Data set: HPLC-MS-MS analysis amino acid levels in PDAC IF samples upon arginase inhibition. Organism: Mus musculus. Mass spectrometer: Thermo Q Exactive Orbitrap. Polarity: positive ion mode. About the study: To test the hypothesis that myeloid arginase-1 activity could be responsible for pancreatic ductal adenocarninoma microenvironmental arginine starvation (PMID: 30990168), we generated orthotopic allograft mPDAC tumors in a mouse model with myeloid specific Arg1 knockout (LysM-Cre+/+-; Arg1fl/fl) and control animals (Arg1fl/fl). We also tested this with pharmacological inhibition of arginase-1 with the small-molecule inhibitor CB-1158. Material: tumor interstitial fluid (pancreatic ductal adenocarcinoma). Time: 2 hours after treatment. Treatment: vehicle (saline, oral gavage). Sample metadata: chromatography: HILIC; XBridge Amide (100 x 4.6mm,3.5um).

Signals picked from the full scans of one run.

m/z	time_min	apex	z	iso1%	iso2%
92.110	9.68	7.3e4	-	-	-
77.091	9.68	6.3e4	-	-	-
187.011	9.71	3.6e5	-	-	-
269.026	9.71	3.3e5	-	-	-
65.013	9.71	2.8e5	-	-	-
132.003	9.71	2.3e5	-	-	-
187.019	9.71	2.0e5	-	-	-
269.117	9.71	1.4e5	-	-	-
183.083	9.71	1.4e5	-	-	-
104.964	9.71	1.3e5	-	-	-
350.759	9.71	1.3e5	-	-	-
105.072	9.71	7.9e4	-	-	-
64.030	9.71	6.7e4	-	-	-
106.996	9.73	9.4e5	-	-	-
75.057	9.73	2.2e5	-	-	-
67.042	9.73	8.4e4	-	-	-
105.032	9.75	5.2e5	-	-	-
187.064	9.75	1.5e5	-	-	-
105.082	9.75	1.0e5	-	-	-
433.338	9.75	9.0e4	-	-	-
340.071	9.75	8.6e4	-	-	-
268.835	9.78	4.3e5	-	-	-
185.809	9.78	4.0e5	-	-	-
188.193	9.78	3.8e5	-	-	-
266.955	9.78	3.6e5	-	-	-
271.065	9.78	3.4e5	-	-	-
104.493	9.78	3.1e5	-	-	-
105.495	9.78	2.9e5	-	-	-
105.002	9.78	2.2e5	-	-	-
105.021	9.78	1.7e5	-	-	-
350.754	9.78	1.5e5	-	-	-
222.055	9.78	1.4e5	-	-	-
145.953	9.78	9.7e4	-	-	-
187.184	9.78	9.1e4	-	-	-
246.951	9.80	9.4e5	-	-	-
381.011	9.80	6.2e5	-	-	-
258.069	9.80	1.4e5	-	-	-
214.006	9.80	9.0e4	-	-	-
327.960	9.80	7.8e4	-	-	-
75.063	9.80	7.4e4	-	-	-
186.964	9.83	7.0e5	-	-	-
104.980	9.83	6.8e5	-	-	-
105.004	9.83	5.1e5	-	-	-
268.945	9.83	5.0e5	-	-	-
187.024	9.83	5.0e5	-	-	-
146.013	9.83	3.8e5	-	-	-
269.045	9.83	3.8e5	-	-	-
229.025	9.83	2.7e5	-	-	-
326.056	9.83	1.3e5	-	-	-
145.998	9.83	1.3e5	-	-	-
62.486	9.83	1.2e5	-	-	-
450.958	9.83	9.5e4	-	-	-
125.076	9.83	8.6e4	-	-	-
96.044	9.83	5.9e4	-	-	-
187.027	9.85	5.6e5	-	-	-
105.005	9.85	5.6e5	-	-	-
186.966	9.85	4.7e5	-	-	-
104.980	9.85	4.5e5	-	-	-
269.162	9.85	4.1e5	-	-	-
328.953	9.85	3.8e5	-	-	-
268.949	9.85	3.7e5	-	-	-
64.022	9.85	2.3e5	-	-	-
162.076	9.85	1.3e5	-	-	-
376.967	9.85	1.2e5	-	-	-
189.969	9.85	1.0e5	-	-	-
64.977	9.85	7.4e4	-	-	-
187.089	9.87	5.5e5	-	-	-
105.032	9.87	5.3e5	-	-	-
121.974	9.87	2.6e5	-	-	-
64.035	9.87	2.2e5	-	-	-
354.008	9.87	1.9e5	-	-	-
174.014	9.87	9.1e4	-	-	-
168.064	9.87	8.2e4	-	-	-
82.048	9.87	5.2e4	-	-	-
62.982	9.89	7.7e5	-	-	-
119.058	9.89	7.4e4	-	-	-
485.985	9.92	2.6e5	-	-	-
104.952	9.94	5.1e5	-	-	-
106.039	9.94	2.8e5	-	-	-
469.327	9.94	1.3e5	-	-	-
271.973	9.94	1.2e5	-	-	-
76.479	9.94	7.4e4	-	-	-
146.014	9.97	2.9e5	-	-	-
284.993	9.97	1.7e5	-	-	-
293.009	9.97	1.3e5	-	-	-
271.981	9.97	8.4e4	-	-	-
464.017	9.97	7.8e4	-	-	-
306.977	9.97	7.0e4	-	-	-
82.945	9.99	3.8e5	-	-	-
269.165	9.99	2.8e5	-	-	-
134.081	9.99	8.0e4	-	-	-
186.901	10.01	4.4e5	-	-	-
187.091	10.01	4.4e5	-	-	-
146.013	10.01	3.2e5	-	-	-
104.493	10.01	2.4e5	-	-	-
228.992	10.01	1.7e5	-	-	-
491.964	10.01	6.4e4	-	-	-
76.479	10.01	5.8e4	-	-	-
97.076	10.01	5.5e4	-	-	-
166.017	10.04	1.7e5	-	-	-
294.963	10.04	1.6e5	-	-	-
212.972	10.04	1.3e5	-	-	-
278.944	10.04	1.1e5	-	-	-
104.998	10.06	4.0e5	-	-	-
375.965	10.06	3.8e5	-	-	-
147.078	10.06	9.6e4	-	-	-
128.948	10.06	8.5e4	-	-	-
360.947	10.06	7.8e4	-	-	-
227.991	10.08	4.8e5	-	-	-
104.999	10.08	3.2e5	-	-	-
472.996	10.08	1.6e5	-	-	-
301.949	10.08	9.7e4	-	-	-
351.075	10.08	6.8e4	-	-	-
432.237	10.08	6.1e4	-	-	-
104.953	10.11	3.7e5	-	-	-
75.057	10.11	2.6e5	-	-	-
269.158	10.11	1.7e5	-	-	-
393.285	10.11	1.1e5	-	-	-
306.953	10.11	1.1e5	-	-	-
409.962	10.11	8.8e4	-	-	-
105.072	10.11	7.8e4	-	-	-
156.042	10.13	2.7e5	-	-	-
457.969	10.13	2.4e5	-	-	-
434.984	10.15	5.0e5	-	-	-
144.985	10.15	3.1e5	-	-	-
328.935	10.15	2.9e5	-	-	-
410.939	10.15	2.6e5	-	-	-
390.993	10.15	2.4e5	-	-	-
384.946	10.15	1.0e5	-	-	-
371.978	10.18	3.0e5	-	-	-
472.939	10.18	2.7e5	-	-	-
453.981	10.18	2.1e5	-	-	-
286.951	10.18	2.1e5	-	-	-
492.941	10.18	2.0e5	-	-	-
120.065	10.18	1.6e5	-	-	-
497.966	10.18	1.4e5	-	-	-
436.962	10.18	1.3e5	-	-	-
432.920	10.18	1.2e5	-	-	-
247.004	10.18	1.2e5	-	-	-
253.025	10.18	1.1e5	-	-	-
146.026	10.18	6.4e4	-	-	-
67.042	10.18	6.3e4	-	-	-
169.980	10.18	5.8e4	-	-	-
390.936	10.20	7.1e5	1	8	-
344.984	10.20	6.5e5	-	-	-
376.941	10.20	4.9e5	-	-	-
289.975	10.20	4.5e5	-	-	-
268.915	10.20	4.4e5	-	-	-
246.933	10.20	4.3e5	-	-	-
426.987	10.20	4.2e5	-	-	-
332.951	10.20	3.5e5	-	-	-
350.918	10.20	3.3e5	-	-	-
202.943	10.20	3.2e5	-	-	-
294.938	10.20	3.2e5	-	-	-
147.998	10.20	2.6e5	-	-	-
272.957	10.20	1.8e5	-	-	-
104.008	10.20	1.8e5	-	-	-
398.923	10.20	1.7e5	-	-	-
458.944	10.20	1.6e5	-	-	-
267.993	10.20	1.6e5	-	-	-
220.941	10.20	1.4e5	-	-	-
450.958	10.20	1.2e5	-	-	-
329.967	10.20	1.1e5	-	-	-
480.925	10.20	1.1e5	-	-	-
310.931	10.20	1.0e5	-	-	-
414.954	10.20	1.0e5	-	-	-
178.993	10.20	9.8e4	-	-	-
107.967	10.20	9.3e4	-	-	-
216.984	10.20	8.0e4	-	-	-
366.950	10.20	7.1e4	-	-	-
228.232	10.20	6.9e4	-	-	-
210.956	10.22	7.2e5	-	-	-
316.920	10.22	2.3e5	-	-	-
105.032	10.22	2.0e5	-	-	-
134.069	10.22	1.8e5	-	-	-
284.889	10.22	1.3e5	-	-	-
152.022	10.22	1.1e5	-	-	-
178.925	10.22	1.0e5	-	-	-
224.951	10.22	9.6e4	-	-	-
392.915	10.22	9.2e4	-	-	-
148.084	10.22	9.0e4	-	-	-
427.094	10.22	8.8e4	-	-	-
263.013	10.22	7.2e4	-	-	-
366.891	10.22	7.0e4	-	-	-
329.006	10.22	7.0e4	-	-	-
406.967	10.22	6.8e4	-	-	-
202.959	10.22	6.7e4	-	-	-
348.925	10.22	6.3e4	-	-	-
151.084	10.22	6.3e4	-	-	-
376.341	10.22	6.1e4	-	-	-
449.076	10.22	6.0e4	-	-	-
387.951	10.22	5.1e4	-	-	-
286.886	10.22	5.0e4	-	-	-
245.038	10.22	4.5e4	-	-	-
296.065	10.25	5.9e5	-	-	-
280.091	10.25	4.1e5	-	-	-
156.042	10.25	2.8e5	-	-	-
75.057	10.25	2.7e5	-	-	-
200.068	10.25	1.8e5	-	-	-
140.068	10.25	1.6e5	-	-	-
362.094	10.25	1.6e5	-	-	-
167.058	10.25	1.5e5	-	-	-
265.111	10.25	1.4e5	-	-	-
324.907	10.25	1.4e5	-	-	-
258.936	10.25	1.2e5	-	-	-
204.940	10.25	1.2e5	-	-	-
270.912	10.25	1.2e5	-	-	-
262.907	10.25	1.1e5	-	-	-
250.178	10.25	1.0e5	-	-	-
268.188	10.25	8.4e4	-	-	-
130.050	10.25	7.8e4	-	-	-
120.940	10.25	5.8e4	-	-	-
406.909	10.25	5.7e4	-	-	-
274.990	10.25	5.2e4	-	-	-
126.102	10.27	6.3e5	1	7	-
234.917	10.27	1.9e5	-	-	-
160.958	10.27	6.9e4	-	-	-
292.876	10.27	6.0e4	-	-	-
266.923	10.30	2.5e5	-	-	-
310.912	10.30	1.1e5	-	-	-
198.089	10.30	5.1e4	-	-	-
245.115	10.30	4.2e4	-	-	-
266.159	10.30	4.1e4	-	-	-
95.060	10.32	4.9e5	-	-	-
186.912	10.32	1.3e5	-	-	-
302.973	10.32	1.1e5	-	-	-
153.063	10.32	8.9e4	-	-	-
113.084	10.32	7.0e4	-	-	-
124.937	10.32	6.0e4	-	-	-
274.910	10.32	5.3e4	-	-	-
222.888	10.32	5.2e4	-	-	-
223.075	10.32	4.6e4	-	-	-
313.936	10.32	4.5e4	-	-	-
248.912	10.32	4.5e4	-	-	-
282.897	10.32	4.4e4	-	-	-
262.981	10.35	7.5e5	-	-	-
96.922	10.35	4.8e5	-	-	-
168.946	10.35	2.9e5	-	-	-
211.273	10.35	2.7e5	-	-	-
204.226	10.35	2.5e5	-	-	-
122.945	10.35	2.5e5	-	-	-
226.930	10.35	2.3e5	-	-	-
241.031	10.35	1.6e5	-	-	-
247.964	10.35	1.1e5	-	-	-
250.891	10.35	1.0e5	-	-	-
226.904	10.35	1.0e5	-	-	-
147.078	10.35	1.0e5	-	-	-
283.967	10.35	8.6e4	-	-	-
332.894	10.35	8.4e4	-	-	-
296.918	10.35	7.6e4	-	-	-
265.931	10.35	6.6e4	-	-	-
112.083	10.35	5.4e4	-	-	-
288.930	10.35	5.3e4	-	-	-
305.156	10.35	4.9e4	-	-	-
318.899	10.35	4.9e4	-	-	-
244.870	10.35	4.4e4	-	-	-
220.914	10.35	4.0e4	-	-	-
204.922	10.35	3.9e4	-	-	-
263.938	10.35	3.7e4	-	-	-
130.142	10.35	3.4e4	-	-	-
160.901	10.37	5.1e5	-	-	-
180.904	10.37	3.0e5	-	-	-
223.946	10.37	2.8e5	-	-	-
183.974	10.37	2.1e5	-	-	-
249.045	10.37	1.9e5	-	-	-
184.920	10.37	1.8e5	-	-	-
360.957	10.37	1.4e5	-	-	-
304.007	10.37	1.3e5	-	-	-
218.917	10.37	1.1e5	-	-	-
305.949	10.37	1.0e5	-	-	-
217.104	10.37	1.0e5	-	-	-
227.016	10.37	9.8e4	-	-	-
92.110	10.37	8.7e4	-	-	-
202.886	10.37	8.2e4	-	-	-
415.210	10.37	7.9e4	-	-	-
442.961	10.37	7.9e4	-	-	-
162.899	10.37	7.8e4	-	-	-
243.948	10.37	7.8e4	-	-	-
242.878	10.37	7.3e4	-	-	-
206.027	10.37	6.0e4	-	-	-
154.215	10.37	4.8e4	-	-	-
312.891	10.37	4.7e4	-	-	-
242.904	10.37	4.2e4	-	-	-
308.850	10.37	3.8e4	-	-	-
238.862	10.37	3.2e4	-	-	-
205.035	10.40	4.2e5	-	-	-
165.088	10.40	4.0e5	-	-	-
337.898	10.40	1.1e5	-	-	-
261.131	10.40	9.8e4	-	-	-
354.925	10.40	9.2e4	-	-	-
80.954	10.40	8.1e4	-	-	-
359.880	10.40	6.5e4	-	-	-
77.091	10.40	6.2e4	-	-	-
305.027	10.40	5.5e4	-	-	-
327.008	10.40	5.5e4	-	-	-
298.137	10.40	5.4e4	-	-	-
286.942	10.40	5.1e4	-	-	-
142.031	10.40	3.9e4	-	-	-
136.914	10.40	3.4e4	-	-	-
260.844	10.40	3.4e4	-	-	-
205.118	10.42	1.1e5	-	-	-
286.868	10.42	5.6e4	-	-	-
364.836	10.42	5.0e4	-	-	-
120.081	10.42	4.3e4	-	-	-
281.904	10.42	4.3e4	-	-	-
300.862	10.42	3.8e4	-	-	-
223.008	10.44	7.1e4	-	-	-
144.030	10.44	4.2e4	-	-	-
148.060	10.47	1.2e5	-	-	-
176.139	10.47	4.7e4	-	-	-
201.964	10.49	4.8e5	-	-	-
124.100	10.49	4.6e5	-	-	-
156.077	10.49	3.8e5	-	-	-
180.978	10.49	2.7e5	-	-	-
278.955	10.49	2.4e5	-	-	-
187.155	10.49	6.2e4	-	-	-
259.922	10.49	4.4e4	-	-	-
318.947	10.49	4.4e4	-	-	-
240.999	10.49	4.1e4	-	-	-
142.032	10.49	3.9e4	-	-	-
238.937	10.49	3.3e4	-	-	-
321.922	10.49	3.3e4	-	-	-
158.922	10.52	2.8e5	-	-	-
200.894	10.52	3.7e4	-	-	-
98.919	10.54	1.4e5	-	-	-
160.133	10.59	1.1e5	-	-	-
129.104	10.59	4.4e4	-	-	-
143.030	10.62	1.1e5	-	-	-
132.077	10.62	7.9e4	-	-	-
348.069	10.62	4.9e4	-	-	-
184.180	10.62	4.1e4	-	-	-
304.161	10.62	4.1e4	-	-	-
197.960	10.62	3.7e4	-	-	-
276.155	10.64	1.8e5	1	12	-
262.139	10.64	6.0e4	-	-	-
243.099	10.64	5.5e4	-	-	-
281.021	10.64	5.1e4	-	-	-
179.982	10.69	2.7e5	-	-	-
239.920	10.69	4.5e4	-	-	-
141.102	10.69	3.9e4	-	-	-
283.045	10.72	5.8e4	-	-	-
288.058	10.75	1.2e5	-	-	-
244.011	10.77	1.7e5	-	-	-
217.938	10.77	6.0e4	-	-	-
228.037	10.79	2.8e5	-	-	-
126.022	10.79	5.4e4	-	-	-
184.084	10.79	3.5e4	-	-	-
83.063	10.79	3.3e4	-	-	-
285.995	10.79	3.2e4	-	-	-
259.961	10.82	4.3e4	-	-	-
96.928	10.82	3.4e4	-	-	-
184.066	10.84	1.1e5	-	-	-
138.116	10.84	4.6e4	-	-	-
325.092	10.90	8.3e4	-	-	-
347.074	10.90	7.9e4	-	-	-
184.064	10.92	1.2e5	-	-	-
184.061	10.92	4.4e4	-	-	-
341.987	10.92	4.3e4	-	-	-
284.972	10.95	5.7e5	-	-	-
226.987	10.95	1.8e5	-	-	-
310.040	10.95	1.0e5	-	-	-
326.013	10.95	8.6e4	-	-	-
242.642	11.00	1.0e5	2	23	-
484.276	11.00	4.1e4	-	-	-
139.123	11.00	3.3e4	-	-	-
185.070	11.02	5.7e4	-	-	-
79.990	11.07	9.0e5	-	-	-
147.078	11.10	1.0e5	-	-	-
264.014	11.10	7.4e4	-	-	-
259.985	11.10	4.2e4	-	-	-
164.074	11.12	3.2e5	1	7	-
399.144	11.12	1.6e5	1	15	-
184.065	11.12	1.6e5	-	-	-
304.031	11.12	9.0e4	-	-	-
196.878	11.12	7.6e4	-	-	-
364.044	11.12	4.3e4	-	-	-
301.969	11.12	3.8e4	-	-	-
127.123	11.15	1.3e5	-	-	-
367.138	11.15	8.1e4	-	-	-
114.893	11.15	8.0e4	-	-	-
279.987	11.15	6.8e4	-	-	-
473.264	11.15	5.4e4	-	-	-
125.000	11.15	3.9e4	-	-	-
73.076	11.15	3.6e4	-	-	-
198.052	11.15	3.4e4	-	-	-
79.990	11.20	8.6e5	-	-	-
184.066	11.20	1.5e5	-	-	-
179.994	11.20	5.2e4	-	-	-
139.123	11.20	3.7e4	-	-	-
242.126	11.23	4.9e4	-	-	-
282.041	11.25	7.3e4	-	-	-
147.078	11.28	1.1e5	-	-	-
294.929	11.30	5.2e4	-	-	-
183.024	11.30	3.3e4	-	-	-
153.090	11.33	2.7e5	-	-	-
117.113	11.33	2.3e5	-	-	-
176.875	11.33	5.7e4	-	-	-
172.119	11.35	4.6e4	-	-	-
166.097	11.35	4.1e4	-	-	-
351.157	11.35	4.0e4	-	-	-
